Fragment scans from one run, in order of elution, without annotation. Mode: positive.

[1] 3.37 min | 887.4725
Peak m/z & Intensity \\
136.0539 & 6 \\
155.0615 & 11 \\
183.1316 & 9 \\
211.1285 & 7 \\
217.1183 & 12 \\
229.1399 & 30 \\
233.1141 & 8 \\
245.1154 & 14 \\
252.1212 & 10 \\
261.1113 & 9 \\
263.1268 & 12 \\
286.1651 & 11 \\
337.2152 & 39 \\
338.2179 & 7 \\
360.1843 & 11 \\
365.2111 & 52 \\
366.2145 & 11 \\
383.2222 & 100 \\
384.2251 & 20 \\
399.1967 & 8 \\
408.1856 & 6 \\
480.2782 & 55 \\
481.2819 & 16 \\
627.3506 & 43 \\
628.3531 & 14 \\
744.4109 & 6 \\
772.4052 & 13 \\
887.4717 & 96 \\

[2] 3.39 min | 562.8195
Peak m/z & Intensity \\
70.0362 & 13 \\
72.0518 & 7 \\
86.0694 & 6 \\
120.0574 & 17 \\
171.1304 & 49 \\
172.1335 & 5 \\
195.0964 & 7 \\
197.1116 & 6 \\
199.0912 & 15 \\
199.1273 & 44 \\
200.1302 & 7 \\
209.0760 & 6 \\
217.1182 & 14 \\
227.0875 & 19 \\
229.1031 & 7 \\
245.1005 & 100 \\
246.1037 & 15 \\
342.1729 & 33 \\
343.1762 & 8 \\
344.1733 & 20 \\
358.2041 & 11 \\
427.2652 & 15 \\
455.2611 & 36 \\
456.2629 & 11 \\
472.2883 & 17 \\
473.2905 & 6 \\
486.2681 & 10 \\
555.3279 & 12 \\

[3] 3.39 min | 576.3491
Peak m/z & Intensity \\
70.0362 & 22 \\
86.0695 & 38 \\
127.0639 & 7 \\
155.0614 & 17 \\
183.1314 & 38 \\
211.1283 & 26 \\
229.1397 & 13 \\
231.1557 & 54 \\
232.1586 & 7 \\
263.1271 & 13 \\
331.1842 & 9 \\
342.1937 & 19 \\
342.6967 & 8 \\
356.1924 & 14 \\
360.1833 & 9 \\
390.7232 & 47 \\
391.2253 & 26 \\
404.7206 & 100 \\
405.2224 & 52 \\
405.7239 & 15 \\
410.2457 & 14 \\
441.3031 & 7 \\
447.2664 & 30 \\
447.7671 & 18 \\
461.2642 & 29 \\
461.7662 & 17 \\
517.8068 & 8 \\
574.3572 & 15 \\

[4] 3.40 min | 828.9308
Peak m/z & Intensity \\
115.0628 & 5 \\
209.0758 & 4 \\
226.1037 & 17 \\
244.1155 & 25 \\
245.1171 & 5 \\
323.1617 & 7 \\
341.1735 & 100 \\
342.1762 & 19 \\
395.2225 & 7 \\
406.2029 & 8 \\
434.1986 & 21 \\
435.2021 & 5 \\
436.2506 & 7 \\
488.2468 & 5 \\
526.2673 & 12 \\
531.2541 & 9 \\
616.3451 & 6 \\
644.3409 & 10 \\
645.3438 & 10 \\
673.3393 & 24 \\
674.3428 & 9 \\

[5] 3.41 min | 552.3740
Peak m/z & Intensity \\
70.0361 & 15 \\
86.0693 & 8 \\
183.1313 & 42 \\
184.1348 & 5 \\
211.1284 & 50 \\
212.1313 & 7 \\
229.1400 & 100 \\
230.1433 & 14 \\
244.1160 & 4 \\
324.2190 & 9 \\
342.2300 & 4 \\
552.3734 & 7 \\

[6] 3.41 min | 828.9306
Peak m/z & Intensity \\
115.0628 & 5 \\
209.0762 & 5 \\
226.1040 & 17 \\
244.1156 & 25 \\
245.1163 & 5 \\
323.1622 & 7 \\
341.1735 & 100 \\
342.1759 & 18 \\
395.2231 & 7 \\
406.2023 & 7 \\
434.1984 & 20 \\
435.2015 & 5 \\
436.2509 & 7 \\
488.2472 & 6 \\
526.2677 & 12 \\
531.2547 & 8 \\
616.3447 & 6 \\
644.3406 & 10 \\
645.3441 & 10 \\
673.3395 & 23 \\
674.3422 & 10 \\

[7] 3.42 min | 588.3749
Peak m/z & Intensity \\
70.0362 & 16 \\
86.0694 & 25 \\
120.0576 & 28 \\
183.1314 & 71 \\
184.1350 & 7 \\
199.1639 & 13 \\
211.1284 & 71 \\
212.1310 & 10 \\
217.1183 & 72 \\
218.1214 & 11 \\
227.1602 & 9 \\
231.1559 & 20 \\
245.1147 & 100 \\
246.1178 & 20 \\
263.1264 & 18 \\
324.2185 & 21 \\
325.2234 & 4 \\
340.1942 & 5 \\
358.2043 & 49 \\
359.2071 & 15 \\
441.3021 & 15 \\
442.3050 & 5 \\
443.2972 & 12 \\
471.2918 & 18 \\
472.2952 & 6 \\
473.2726 & 4 \\
588.3738 & 20 \\

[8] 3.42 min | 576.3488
Peak m/z & Intensity \\
70.0361 & 37 \\
86.0695 & 65 \\
120.0576 & 25 \\
129.0800 & 14 \\
155.0621 & 28 \\
169.1146 & 14 \\
183.1317 & 49 \\
197.1107 & 12 \\
211.1279 & 33 \\
217.1176 & 13 \\
222.0970 & 13 \\
229.1407 & 56 \\
231.1557 & 59 \\
245.1134 & 12 \\
263.1270 & 36 \\
342.1934 & 20 \\
356.1915 & 12 \\
360.1835 & 20 \\
390.7236 & 46 \\
391.2256 & 26 \\
404.7202 & 100 \\
405.2214 & 54 \\
405.7233 & 17 \\
410.2450 & 13 \\
447.2661 & 29 \\
447.7688 & 21 \\
461.2630 & 29 \\
461.7644 & 15 \\

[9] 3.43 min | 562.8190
Peak m/z & Intensity \\
70.0362 & 23 \\
72.0517 & 10 \\
86.0697 & 21 \\
120.0571 & 35 \\
136.0542 & 12 \\
169.1145 & 15 \\
171.1304 & 43 \\
183.1311 & 12 \\
197.1110 & 10 \\
199.0917 & 16 \\
199.1272 & 59 \\
209.0761 & 11 \\
217.1189 & 13 \\
226.1045 & 10 \\
227.0878 & 17 \\
229.1412 & 20 \\
244.1136 & 10 \\
245.1008 & 100 \\
246.1047 & 15 \\
263.1258 & 32 \\
342.1715 & 29 \\
344.1732 & 14 \\
358.2050 & 11 \\
427.2670 & 13 \\
455.2615 & 33 \\
456.2654 & 11 \\
472.2863 & 13 \\
555.3312 & 10 \\

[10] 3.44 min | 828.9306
Peak m/z & Intensity \\
115.0628 & 5 \\
209.0761 & 5 \\
226.1039 & 17 \\
244.1156 & 27 \\
245.1167 & 5 \\
323.1620 & 7 \\
341.1732 & 100 \\
342.1758 & 19 \\
395.2224 & 7 \\
406.2020 & 7 \\
434.1984 & 21 \\
435.2010 & 5 \\
436.2506 & 7 \\
488.2476 & 6 \\
526.2670 & 12 \\
531.2543 & 8 \\
616.3454 & 6 \\
644.3405 & 10 \\
645.3436 & 10 \\
673.3389 & 23 \\
674.3420 & 10 \\

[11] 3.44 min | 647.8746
Peak m/z & Intensity \\
70.0361 & 5 \\
183.1311 & 7 \\
197.1116 & 5 \\
211.1282 & 7 \\
263.1264 & 59 \\
264.1296 & 10 \\
296.1866 & 4 \\
312.1820 & 5 \\
360.1837 & 100 \\
361.1868 & 24 \\
440.2454 & 6 \\
523.2849 & 9 \\
541.2963 & 14 \\
542.2981 & 5 \\

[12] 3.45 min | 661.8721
Peak m/z & Intensity \\
70.0361 & 6 \\
86.0694 & 4 \\
245.0997 & 100 \\
246.1026 & 13 \\
296.1859 & 5 \\
297.1776 & 5 \\
298.1660 & 11 \\
342.1728 & 9 \\
355.1535 & 5 \\
360.1844 & 5 \\
397.2386 & 18 \\
398.2412 & 4 \\
455.2601 & 10 \\
472.2882 & 5 \\
496.3099 & 19 \\
497.3135 & 6 \\
583.3230 & 21 \\
584.3253 & 8 \\
593.3650 & 4 \\

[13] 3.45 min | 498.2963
Peak m/z & Intensity \\
70.0362 & 21 \\
72.0521 & 13 \\
84.0170 & 15 \\
86.0695 & 24 \\
101.0454 & 14 \\
116.0469 & 84 \\
120.0575 & 55 \\
147.0555 & 20 \\
169.1143 & 21 \\
171.1305 & 92 \\
195.0956 & 26 \\
197.1115 & 33 \\
199.1274 & 90 \\
217.1181 & 32 \\
226.1038 & 25 \\
227.0874 & 39 \\
245.1151 & 45 \\
296.1854 & 17 \\
314.1770 & 17 \\
342.1726 & 100 \\
343.1755 & 26 \\
358.2044 & 17 \\
359.2051 & 13 \\
395.2586 & 17 \\
427.2651 & 38 \\
455.2613 & 60 \\
456.2643 & 22 \\
472.2891 & 20 \\

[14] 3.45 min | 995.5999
Peak m/z & Intensity \\
197.1121 & 5 \\
199.1277 & 5 \\
296.1860 & 7 \\
341.1739 & 7 \\
342.1735 & 14 \\
395.2578 & 5 \\
427.2656 & 5 \\
455.2619 & 18 \\
456.2639 & 4 \\
554.3326 & 4 \\
555.3297 & 4 \\
583.3234 & 28 \\
584.3256 & 9 \\
601.3346 & 25 \\
602.3362 & 10 \\
639.3893 & 4 \\
682.3918 & 7 \\
698.3892 & 100 \\
699.3919 & 39 \\
700.3945 & 11 \\
752.4738 & 15 \\
753.4751 & 6 \\
797.4594 & 9 \\
880.5341 & 23 \\
881.5360 & 11 \\
995.5988 & 36 \\

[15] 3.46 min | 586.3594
Peak m/z & Intensity \\
70.0361 & 13 \\
86.0694 & 7 \\
183.1313 & 37 \\
184.1344 & 5 \\
211.1282 & 48 \\
212.1315 & 7 \\
263.1263 & 100 \\
264.1296 & 19 \\
306.2069 & 4 \\
324.2186 & 9 \\
376.2151 & 6 \\
586.3582 & 9 \\

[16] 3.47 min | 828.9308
Peak m/z & Intensity \\
115.0629 & 6 \\
209.0763 & 5 \\
226.1040 & 19 \\
244.1156 & 27 \\
245.1161 & 5 \\
323.1613 & 7 \\
341.1731 & 100 \\
342.1757 & 20 \\
395.2224 & 8 \\
406.2028 & 7 \\
434.1982 & 22 \\
435.2016 & 5 \\
436.2502 & 7 \\
488.2470 & 5 \\
526.2675 & 12 \\
531.2540 & 9 \\
616.3441 & 6 \\
644.3411 & 10 \\
645.3436 & 11 \\
673.3391 & 24 \\
674.3417 & 10 \\

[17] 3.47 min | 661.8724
Peak m/z & Intensity \\
70.0359 & 9 \\
86.0695 & 6 \\
120.0575 & 5 \\
169.1143 & 5 \\
183.1314 & 6 \\
197.1118 & 6 \\
209.0757 & 4 \\
211.1293 & 4 \\
227.0880 & 4 \\
229.1396 & 10 \\
245.0997 & 100 \\
246.1024 & 13 \\
263.1269 & 10 \\
296.1856 & 7 \\
298.1652 & 11 \\
342.1723 & 10 \\
355.1535 & 4 \\
360.1850 & 13 \\
397.2382 & 16 \\
455.2608 & 11 \\
472.2867 & 5 \\
496.3098 & 19 \\
497.3129 & 5 \\
555.3271 & 4 \\
583.3231 & 19 \\
584.3239 & 8 \\

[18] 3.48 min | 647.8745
Peak m/z & Intensity \\
70.0361 & 6 \\
169.1147 & 5 \\
183.1311 & 9 \\
195.0959 & 4 \\
197.1113 & 5 \\
211.1279 & 10 \\
229.1401 & 10 \\
263.1263 & 58 \\
264.1292 & 10 \\
296.1857 & 5 \\
312.1821 & 5 \\
360.1837 & 100 \\
361.1863 & 23 \\
440.2452 & 5 \\
523.2850 & 6 \\
541.2971 & 11 \\

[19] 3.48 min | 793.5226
Peak m/z & Intensity \\
70.0364 & 12 \\
86.0696 & 12 \\
120.0577 & 10 \\
129.0796 & 10 \\
147.0549 & 15 \\
169.1145 & 12 \\
183.1316 & 46 \\
197.1112 & 8 \\
211.1284 & 100 \\
212.1309 & 14 \\
217.1172 & 9 \\
226.1407 & 12 \\
245.1136 & 10 \\
260.1481 & 42 \\
263.1264 & 32 \\
324.2193 & 58 \\
325.2227 & 12 \\
360.1842 & 19 \\
421.2755 & 25 \\
437.3078 & 8 \\
447.2192 & 11 \\
470.2934 & 100 \\
471.2957 & 30 \\
506.3681 & 13 \\
534.3631 & 25 \\
619.4559 & 9 \\
647.4485 & 15 \\
793.5222 & 89 \\

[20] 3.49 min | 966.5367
Peak m/z & Intensity \\
263.1267 & 15 \\
360.1841 & 100 \\
361.1872 & 23 \\
381.2069 & 5 \\
409.2027 & 16 \\
480.2789 & 5 \\
508.2742 & 21 \\
509.2770 & 6 \\
607.3449 & 9 \\

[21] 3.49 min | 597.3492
Peak m/z & Intensity \\
70.0363 & 15 \\
86.0693 & 28 \\
101.0457 & 19 \\
116.0468 & 63 \\
120.0576 & 15 \\
197.1119 & 20 \\
199.0908 & 14 \\
226.1037 & 48 \\
227.0883 & 52 \\
242.1358 & 21 \\
245.1148 & 13 \\
296.1866 & 24 \\
297.1759 & 30 \\
298.1656 & 52 \\
342.1723 & 48 \\
343.1759 & 15 \\
345.7040 & 19 \\
369.2411 & 14 \\
397.2382 & 73 \\
398.2414 & 21 \\
427.2655 & 15 \\
455.2608 & 38 \\
456.2644 & 14 \\
468.3145 & 13 \\
496.3096 & 100 \\
497.3131 & 28 \\
583.3231 & 33 \\
593.3653 & 27 \\

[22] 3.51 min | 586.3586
Peak m/z & Intensity \\
70.0362 & 16 \\
86.0696 & 10 \\
120.0569 & 8 \\
129.0800 & 4 \\
169.1142 & 6 \\
183.1313 & 39 \\
184.1339 & 5 \\
197.1116 & 5 \\
211.1282 & 46 \\
212.1306 & 7 \\
217.1192 & 9 \\
245.1046 & 8 \\
263.1264 & 100 \\
264.1292 & 21 \\
306.2076 & 4 \\
324.2184 & 9 \\
342.1718 & 5 \\
376.2157 & 6 \\
586.3561 & 8 \\

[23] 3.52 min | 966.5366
Peak m/z & Intensity \\
263.1267 & 15 \\
360.1841 & 100 \\
361.1870 & 23 \\
381.2068 & 5 \\
409.2026 & 17 \\
480.2784 & 5 \\
508.2742 & 22 \\
509.2773 & 6 \\
607.3447 & 9 \\

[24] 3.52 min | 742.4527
Peak m/z & Intensity \\
127.0639 & 19 \\
155.0614 & 49 \\
183.1314 & 80 \\
184.1349 & 9 \\
211.1284 & 100 \\
212.1316 & 13 \\
217.1181 & 13 \\
231.1558 & 36 \\
245.1146 & 15 \\
274.1434 & 10 \\
284.1281 & 26 \\
302.1394 & 24 \\
324.2189 & 47 \\
325.2219 & 9 \\
370.2054 & 12 \\
371.2018 & 15 \\
399.1966 & 30 \\
400.1995 & 8 \\
441.3025 & 94 \\
442.3055 & 26 \\
484.2885 & 29 \\
485.2914 & 9 \\
512.2839 & 32 \\
513.2874 & 11 \\
597.3760 & 19 \\
625.3713 & 34 \\
626.3738 & 16 \\
742.4525 & 39 \\

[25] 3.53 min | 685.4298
Peak m/z & Intensity \\
70.0361 & 25 \\
86.0694 & 65 \\
155.0613 & 14 \\
169.1146 & 13 \\
183.1315 & 77 \\
185.1472 & 100 \\
186.1503 & 14 \\
211.1283 & 81 \\
213.1440 & 45 \\
217.1180 & 17 \\
231.1558 & 87 \\
245.1148 & 26 \\
324.2189 & 30 \\
404.7204 & 30 \\
405.2219 & 15 \\
441.3020 & 41 \\
448.2741 & 15 \\
461.2647 & 26 \\
461.7653 & 14 \\
462.2711 & 20 \\
510.8004 & 56 \\
511.3010 & 40 \\
511.8033 & 14 \\
553.3461 & 13 \\
567.3428 & 24 \\
567.8448 & 20 \\
568.3467 & 12 \\
622.4033 & 14 \\

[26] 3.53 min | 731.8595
Peak m/z & Intensity \\
70.0360 & 8 \\
166.0670 & 9 \\
169.1145 & 8 \\
197.1119 & 8 \\
209.0757 & 4 \\
217.1181 & 16 \\
226.1405 & 20 \\
245.1148 & 4 \\
263.1264 & 100 \\
264.1300 & 18 \\
326.1619 & 5 \\
340.1238 & 9 \\
360.1850 & 5 \\
714.3845 & 15 \\
715.3865 & 6 \\

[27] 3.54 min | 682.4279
Peak m/z & Intensity \\
70.0362 & 23 \\
86.0694 & 58 \\
183.1315 & 49 \\
185.1471 & 93 \\
211.1282 & 56 \\
213.1440 & 50 \\
229.1401 & 41 \\
231.1557 & 100 \\
324.2188 & 27 \\
404.7203 & 30 \\
405.2219 & 15 \\
441.3029 & 45 \\
461.2647 & 33 \\
461.7655 & 19 \\
462.2722 & 27 \\
496.8028 & 15 \\
510.8003 & 88 \\
511.3018 & 56 \\
511.8032 & 19 \\
517.8088 & 18 \\
553.3451 & 21 \\
553.8485 & 14 \\
567.3438 & 56 \\
567.8454 & 39 \\
568.3464 & 19 \\
623.8867 & 25 \\
624.3877 & 22 \\
682.4286 & 15 \\

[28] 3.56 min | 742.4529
Peak m/z & Intensity \\
70.0362 & 15 \\
120.0572 & 18 \\
127.0639 & 21 \\
155.0614 & 58 \\
169.1145 & 38 \\
183.1317 & 79 \\
189.0699 & 56 \\
211.1284 & 100 \\
217.1180 & 17 \\
229.1396 & 42 \\
231.1558 & 33 \\
245.1155 & 17 \\
263.1265 & 15 \\
284.1273 & 24 \\
302.1394 & 24 \\
324.2195 & 42 \\
338.1255 & 21 \\
399.1973 & 27 \\
409.2023 & 16 \\
437.1972 & 17 \\
441.3021 & 80 \\
442.3061 & 21 \\
484.2884 & 25 \\
512.2831 & 26 \\
597.3754 & 16 \\
625.3719 & 28 \\
626.3744 & 14 \\
742.4523 & 31 \\

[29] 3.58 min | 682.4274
Peak m/z & Intensity \\
70.0362 & 24 \\
86.0692 & 44 \\
169.1142 & 17 \\
183.1307 & 78 \\
185.1472 & 60 \\
197.1118 & 18 \\
211.1284 & 100 \\
213.1438 & 29 \\
217.1183 & 22 \\
229.1403 & 37 \\
231.1557 & 93 \\
245.1145 & 37 \\
263.1266 & 57 \\
324.2177 & 51 \\
340.1540 & 20 \\
360.1836 & 100 \\
361.1875 & 19 \\
441.3020 & 88 \\
442.3045 & 20 \\
453.2424 & 19 \\
455.2607 & 24 \\
461.2654 & 22 \\
462.2724 & 16 \\
510.7998 & 53 \\
511.3004 & 29 \\
567.3423 & 26 \\
567.8448 & 23 \\
568.3453 & 21 \\

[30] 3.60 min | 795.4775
Peak m/z & Intensity \\
70.0361 & 17 \\
86.0694 & 37 \\
169.1144 & 16 \\
183.1313 & 37 \\
189.0694 & 15 \\
197.1120 & 17 \\
199.0914 & 30 \\
209.0759 & 27 \\
211.1286 & 46 \\
227.0884 & 26 \\
231.1555 & 76 \\
280.1541 & 52 \\
308.1504 & 26 \\
324.2183 & 27 \\
326.1615 & 36 \\
393.2432 & 35 \\
421.2393 & 24 \\
439.2496 & 28 \\
441.3016 & 49 \\
478.2621 & 26 \\
496.2736 & 21 \\
566.3175 & 24 \\
614.8434 & 15 \\
680.3927 & 29 \\
680.8960 & 23 \\
736.9360 & 21 \\
737.4403 & 19 \\
795.4772 & 100 \\

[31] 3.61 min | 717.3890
Peak m/z & Intensity \\
70.0360 & 6 \\
120.0571 & 5 \\
169.1145 & 24 \\
189.0696 & 10 \\
197.1120 & 7 \\
245.0996 & 100 \\
246.1027 & 13 \\
292.1185 & 8 \\
296.1859 & 6 \\
310.1295 & 20 \\
342.1726 & 14 \\
381.2065 & 27 \\
382.2084 & 6 \\
409.2017 & 59 \\
410.2053 & 14 \\
427.2650 & 7 \\
455.2611 & 17 \\
456.2641 & 6 \\
472.2883 & 9 \\
480.2777 & 14 \\
486.2667 & 5 \\
508.2739 & 49 \\
509.2762 & 14 \\
555.3292 & 8 \\
583.3227 & 52 \\
584.3251 & 22 \\
607.3442 & 13 \\
682.3922 & 7 \\

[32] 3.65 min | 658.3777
Peak m/z & Intensity \\
70.0361 & 11 \\
86.0691 & 5 \\
120.0576 & 10 \\
126.0324 & 5 \\
169.1146 & 6 \\
183.1311 & 7 \\
195.0962 & 7 \\
197.1120 & 6 \\
211.1281 & 9 \\
217.1186 & 9 \\
245.1002 & 100 \\
246.1031 & 12 \\
308.1872 & 6 \\
314.1772 & 5 \\
342.1727 & 23 \\
358.2049 & 6 \\
409.2378 & 5 \\
424.7418 & 5 \\
427.2650 & 10 \\
455.2609 & 19 \\
456.2649 & 6 \\
472.2883 & 9 \\
486.2678 & 6 \\
555.3277 & 7 \\
583.3229 & 38 \\
584.3245 & 13 \\
638.3521 & 9 \\
650.3874 & 5 \\

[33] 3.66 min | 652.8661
Peak m/z & Intensity \\
70.0364 & 12 \\
116.0469 & 38 \\
120.0574 & 13 \\
169.1148 & 54 \\
197.1118 & 19 \\
226.1038 & 21 \\
227.0880 & 24 \\
245.1063 & 22 \\
292.1183 & 16 \\
296.1861 & 16 \\
310.1300 & 40 \\
342.1729 & 48 \\
381.2067 & 56 \\
382.2101 & 13 \\
409.2029 & 100 \\
410.2056 & 24 \\
427.2652 & 19 \\
455.2616 & 46 \\
456.2646 & 14 \\
472.2894 & 17 \\
480.2783 & 22 \\
486.2681 & 12 \\
508.2739 & 72 \\
509.2769 & 22 \\
555.3289 & 13 \\
583.3232 & 72 \\
584.3260 & 26 \\
607.3449 & 20 \\

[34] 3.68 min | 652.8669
Peak m/z & Intensity \\
70.0360 & 18 \\
86.0694 & 15 \\
116.0470 & 43 \\
120.0579 & 22 \\
169.1146 & 64 \\
197.1116 & 23 \\
217.1190 & 14 \\
226.1039 & 21 \\
227.0879 & 29 \\
245.1051 & 32 \\
292.1185 & 20 \\
296.1858 & 18 \\
310.1302 & 43 \\
342.1731 & 56 \\
381.2057 & 59 \\
409.2021 & 100 \\
410.2065 & 21 \\
427.2652 & 26 \\
455.2601 & 52 \\
456.2652 & 14 \\
472.2892 & 16 \\
480.2778 & 22 \\
508.2744 & 64 \\
509.2762 & 18 \\
555.3276 & 16 \\
583.3232 & 78 \\
584.3236 & 24 \\
607.3434 & 16 \\

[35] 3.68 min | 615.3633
Peak m/z & Intensity \\
70.0361 & 36 \\
86.0693 & 29 \\
101.0455 & 18 \\
116.0467 & 94 \\
120.0574 & 46 \\
169.1146 & 27 \\
183.1317 & 32 \\
195.0959 & 30 \\
197.1115 & 24 \\
211.1283 & 32 \\
217.1183 & 33 \\
226.1040 & 34 \\
227.0877 & 46 \\
245.1146 & 47 \\
308.1868 & 25 \\
314.1760 & 25 \\
342.1726 & 100 \\
343.1762 & 25 \\
358.2043 & 17 \\
409.2382 & 21 \\
427.2653 & 38 \\
455.2607 & 72 \\
456.2656 & 23 \\
472.2882 & 28 \\
486.2686 & 18 \\
537.3029 & 19 \\
583.3229 & 76 \\
584.3254 & 30 \\

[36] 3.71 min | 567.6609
Peak m/z & Intensity \\
70.0363 & 21 \\
86.0695 & 36 \\
118.0627 & 16 \\
167.0634 & 7 \\
169.1147 & 100 \\
170.1178 & 13 \\
183.1318 & 17 \\
195.0599 & 8 \\
197.1114 & 29 \\
211.1278 & 9 \\
213.0715 & 8 \\
231.1556 & 34 \\
241.0677 & 11 \\
310.2022 & 8 \\
338.1254 & 42 \\
339.1282 & 8 \\
388.7355 & 8 \\
404.7186 & 13 \\
409.2022 & 36 \\
410.2053 & 10 \\
437.1982 & 46 \\
438.2020 & 12 \\
461.2648 & 10 \\
496.8023 & 10 \\
510.8002 & 22 \\
511.3016 & 13 \\
550.2842 & 9 \\
559.3282 & 7 \\

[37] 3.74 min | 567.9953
Peak m/z & Intensity \\
70.0363 & 20 \\
86.0695 & 28 \\
118.0625 & 13 \\
155.0610 & 7 \\
169.1145 & 100 \\
170.1168 & 10 \\
183.1313 & 16 \\
195.0593 & 7 \\
197.1116 & 26 \\
211.1284 & 9 \\
213.0711 & 7 \\
231.1557 & 30 \\
241.0676 & 11 \\
310.2033 & 7 \\
338.1261 & 45 \\
339.1297 & 9 \\
404.7200 & 11 \\
409.2024 & 31 \\
410.2056 & 9 \\
437.1974 & 35 \\
438.2013 & 10 \\
461.2635 & 7 \\
496.8018 & 9 \\
510.7998 & 16 \\
511.3039 & 14 \\
511.8030 & 6 \\
550.2858 & 7 \\
559.3258 & 7 \\

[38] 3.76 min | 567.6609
Peak m/z & Intensity \\
70.0363 & 19 \\
86.0695 & 32 \\
118.0628 & 13 \\
169.1145 & 100 \\
170.1180 & 12 \\
183.1315 & 17 \\
195.0594 & 8 \\
197.1113 & 29 \\
211.1277 & 8 \\
213.0706 & 8 \\
231.1557 & 34 \\
241.0682 & 10 \\
338.1262 & 43 \\
339.1288 & 9 \\
388.7383 & 8 \\
404.7204 & 12 \\
405.2236 & 7 \\
409.2026 & 32 \\
410.2060 & 8 \\
437.1974 & 41 \\
438.2015 & 9 \\
461.2642 & 8 \\
496.8015 & 8 \\
497.3042 & 7 \\
510.7999 & 19 \\
511.3023 & 15 \\
550.2861 & 10 \\
559.3276 & 7 \\

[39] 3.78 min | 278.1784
Peak m/z & Intensity \\
84.0531 & 7 \\
91.0279 & 46 \\
103.0286 & 5 \\
105.0448 & 53 \\
106.0486 & 5 \\
115.0302 & 16 \\
117.0462 & 59 \\
118.0495 & 6 \\
129.0471 & 23 \\
141.0483 & 11 \\
155.0654 & 41 \\
178.0593 & 31 \\
179.0669 & 34 \\
190.0606 & 7 \\
191.0682 & 100 \\
192.0734 & 25 \\
193.0833 & 15 \\
203.0689 & 36 \\
204.0759 & 34 \\
205.0845 & 55 \\
206.0879 & 9 \\
217.0856 & 12 \\
218.0936 & 72 \\
219.0968 & 13 \\
231.1033 & 5 \\
233.1179 & 67 \\
234.1209 & 12 \\
278.1783 & 31 \\

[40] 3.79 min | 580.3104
Peak m/z & Intensity \\
70.0362 & 64 \\
84.0167 & 16 \\
86.0695 & 69 \\
118.0626 & 28 \\
129.0800 & 20 \\
167.0627 & 22 \\
169.1141 & 100 \\
183.1315 & 22 \\
195.0589 & 30 \\
197.1108 & 36 \\
213.0705 & 22 \\
226.1396 & 17 \\
231.1555 & 40 \\
241.0671 & 18 \\
263.1268 & 53 \\
338.1250 & 20 \\
424.2063 & 36 \\
478.2312 & 15 \\
500.2825 & 31 \\
515.7770 & 17 \\

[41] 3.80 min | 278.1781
Peak m/z & Intensity \\
84.0532 & 6 \\
91.0278 & 43 \\
103.0293 & 6 \\
105.0449 & 48 \\
115.0305 & 15 \\
117.0463 & 65 \\
118.0500 & 7 \\
129.0472 & 23 \\
141.0491 & 9 \\
153.0494 & 6 \\
155.0652 & 37 \\
178.0595 & 30 \\
179.0666 & 35 \\
190.0607 & 7 \\
191.0682 & 100 \\
192.0732 & 27 \\
193.0833 & 14 \\
203.0691 & 32 \\
204.0762 & 35 \\
205.0843 & 52 \\
206.0883 & 8 \\
207.0992 & 5 \\
217.0856 & 14 \\
218.0935 & 68 \\
219.0973 & 13 \\
233.1178 & 62 \\
234.1208 & 9 \\
278.1773 & 23 \\

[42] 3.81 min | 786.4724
Peak m/z & Intensity \\
70.0360 & 19 \\
86.0696 & 50 \\
183.1311 & 49 \\
209.0768 & 15 \\
211.1280 & 56 \\
231.1550 & 100 \\
232.1576 & 14 \\
263.1256 & 10 \\
280.1530 & 27 \\
308.1509 & 17 \\
324.2182 & 30 \\
360.1839 & 40 \\
393.2429 & 43 \\
394.2460 & 11 \\
421.2386 & 30 \\
441.3013 & 58 \\
442.3038 & 16 \\
444.2544 & 11 \\
478.2616 & 41 \\
479.2666 & 12 \\
552.3186 & 21 \\
552.8195 & 12 \\
566.3165 & 34 \\
566.8192 & 21 \\
614.8448 & 23 \\
615.3461 & 19 \\
671.3875 & 17 \\
671.8889 & 16 \\

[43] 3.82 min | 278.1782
Peak m/z & Intensity \\
84.0535 & 7 \\
91.0277 & 51 \\
103.0288 & 8 \\
105.0448 & 64 \\
115.0301 & 15 \\
117.0463 & 66 \\
118.0492 & 7 \\
129.0474 & 29 \\
141.0476 & 10 \\
155.0653 & 39 \\
178.0590 & 31 \\
179.0670 & 35 \\
190.0603 & 8 \\
191.0681 & 100 \\
192.0731 & 29 \\
193.0838 & 18 \\
202.0619 & 6 \\
203.0692 & 33 \\
204.0762 & 38 \\
205.0841 & 52 \\
206.0875 & 7 \\
217.0855 & 13 \\
218.0934 & 75 \\
219.0966 & 13 \\
233.1180 & 61 \\
234.1210 & 7 \\
251.0679 & 7 \\
278.1779 & 26 \\

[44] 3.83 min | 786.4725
Peak m/z & Intensity \\
70.0359 & 27 \\
86.0693 & 61 \\
120.0579 & 15 \\
183.1322 & 51 \\
189.0695 & 35 \\
211.1280 & 45 \\
229.1414 & 19 \\
231.1559 & 98 \\
232.1600 & 13 \\
263.1268 & 32 \\
280.1547 & 26 \\
308.1525 & 13 \\
324.2199 & 24 \\
360.1838 & 100 \\
361.1875 & 14 \\
393.2429 & 42 \\
421.2394 & 33 \\
441.3022 & 56 \\
442.3057 & 17 \\
478.2622 & 38 \\
552.3199 & 21 \\
566.3150 & 30 \\
566.8169 & 21 \\
614.8456 & 28 \\
615.3469 & 14 \\
671.3926 & 13 \\
671.8873 & 13 \\
783.3954 & 13 \\

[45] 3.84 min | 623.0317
Peak m/z & Intensity \\
189.0699 & 10 \\
269.9251 & 4 \\
287.9362 & 5 \\
289.9319 & 8 \\
290.9167 & 4 \\
291.9265 & 4 \\
331.9453 & 12 \\
351.9521 & 9 \\
353.9480 & 5 \\
373.9570 & 4 \\
393.9640 & 22 \\
395.9611 & 5 \\
413.9714 & 15 \\
415.9656 & 12 \\
455.9834 & 20 \\
457.9789 & 7 \\
475.9896 & 23 \\
477.9853 & 39 \\
540.0040 & 100 \\
541.0060 & 11 \\
558.0151 & 33 \\
623.0317 & 91 \\

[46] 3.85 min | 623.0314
Peak m/z & Intensity \\
189.0695 & 12 \\
229.1403 & 7 \\
269.9243 & 5 \\
287.9362 & 5 \\
289.9322 & 9 \\
290.9167 & 5 \\
291.9276 & 5 \\
331.9447 & 15 \\
333.9412 & 5 \\
351.9515 & 9 \\
352.9365 & 4 \\
353.9471 & 5 \\
373.9578 & 5 \\
393.9640 & 25 \\
395.9605 & 4 \\
413.9708 & 15 \\
415.9665 & 14 \\
455.9832 & 21 \\
457.9791 & 7 \\
475.9901 & 24 \\
477.9853 & 40 \\
478.9844 & 5 \\
540.0043 & 100 \\
541.0074 & 11 \\
558.0143 & 34 \\
623.0314 & 95 \\

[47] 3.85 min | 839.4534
Peak m/z & Intensity \\
86.0691 & 9 \\
120.0569 & 8 \\
169.1146 & 27 \\
189.0688 & 12 \\
197.1115 & 10 \\
199.0905 & 8 \\
227.0879 & 28 \\
263.1281 & 22 \\
310.1299 & 20 \\
340.1768 & 12 \\
342.1732 & 9 \\
360.1843 & 15 \\
381.2056 & 38 \\
382.2103 & 8 \\
409.2020 & 93 \\
410.2048 & 21 \\
437.1977 & 10 \\
455.2609 & 17 \\
480.2784 & 24 \\
489.2341 & 30 \\
490.2412 & 9 \\
508.2733 & 100 \\
509.2771 & 27 \\
583.3243 & 54 \\
584.3260 & 21 \\
607.3448 & 37 \\
608.3491 & 14 \\
809.4268 & 10 \\

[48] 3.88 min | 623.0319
Peak m/z & Intensity \\
125.9688 & 5 \\
189.0692 & 12 \\
229.1400 & 4 \\
269.9245 & 5 \\
287.9366 & 5 \\
289.9315 & 8 \\
290.9164 & 5 \\
291.9276 & 4 \\
329.9479 & 5 \\
331.9450 & 14 \\
333.9410 & 4 \\
351.9519 & 9 \\
353.9468 & 6 \\
373.9579 & 4 \\
393.9645 & 24 \\
395.9605 & 5 \\
413.9710 & 15 \\
415.9672 & 14 \\
455.9832 & 21 \\
457.9786 & 6 \\
475.9898 & 25 \\
477.9859 & 39 \\
540.0043 & 100 \\
541.0070 & 10 \\
558.0154 & 33 \\
623.0313 & 91 \\

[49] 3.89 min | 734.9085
Peak m/z & Intensity \\
70.0356 & 7 \\
86.0330 & 8 \\
86.0694 & 14 \\
120.0575 & 10 \\
155.0589 & 6 \\
169.1145 & 4 \\
171.0578 & 8 \\
183.1326 & 5 \\
188.0850 & 5 \\
189.0692 & 100 \\
190.0735 & 7 \\
199.0894 & 4 \\
211.1270 & 5 \\
227.0885 & 7 \\
229.1390 & 4 \\
231.1563 & 5 \\
263.1261 & 12 \\
318.1338 & 5 \\
360.1830 & 5 \\
583.3212 & 6 \\
601.3354 & 7 \\
622.0306 & 6 \\
644.0123 & 9 \\
652.4040 & 4 \\
680.3936 & 9 \\

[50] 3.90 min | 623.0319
Peak m/z & Intensity \\
189.0694 & 7 \\
269.9237 & 5 \\
287.9358 & 5 \\
289.9321 & 8 \\
290.9161 & 5 \\
291.9280 & 5 \\
331.9445 & 13 \\
333.9410 & 4 \\
351.9512 & 8 \\
353.9486 & 4 \\
373.9565 & 5 \\
393.9641 & 24 \\
395.9601 & 4 \\
413.9711 & 15 \\
415.9662 & 14 \\
455.9836 & 21 \\
457.9787 & 6 \\
475.9899 & 24 \\
477.9857 & 37 \\
540.0041 & 100 \\
541.0056 & 10 \\
558.0151 & 34 \\
623.0319 & 93 \\

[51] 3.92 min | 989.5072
Peak m/z & Intensity \\
86.0697 & 49 \\
120.0583 & 54 \\
169.1133 & 32 \\
189.0697 & 27 \\
191.0861 & 48 \\
215.1216 & 30 \\
229.1407 & 50 \\
245.0994 & 44 \\
263.1257 & 59 \\
300.1427 & 22 \\
304.1765 & 25 \\
326.1995 & 23 \\
334.1313 & 22 \\
360.1849 & 100 \\
362.1982 & 24 \\
437.1963 & 45 \\
445.1625 & 22 \\
550.2859 & 22 \\
558.2526 & 40 \\
583.3191 & 33 \\
614.2974 & 22 \\
637.3203 & 22 \\
657.3180 & 33 \\
670.8403 & 24 \\
728.3568 & 27 \\
763.8799 & 28 \\
764.3809 & 31 \\
989.5212 & 23 \\

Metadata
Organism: Staphylococcus sp.
Instrument: impact HD
Preparation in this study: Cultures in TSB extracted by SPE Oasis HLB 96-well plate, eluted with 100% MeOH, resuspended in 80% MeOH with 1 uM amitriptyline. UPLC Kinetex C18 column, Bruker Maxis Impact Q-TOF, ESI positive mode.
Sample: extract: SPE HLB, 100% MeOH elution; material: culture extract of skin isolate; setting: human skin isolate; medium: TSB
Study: Human Skin Microbiome Isolates
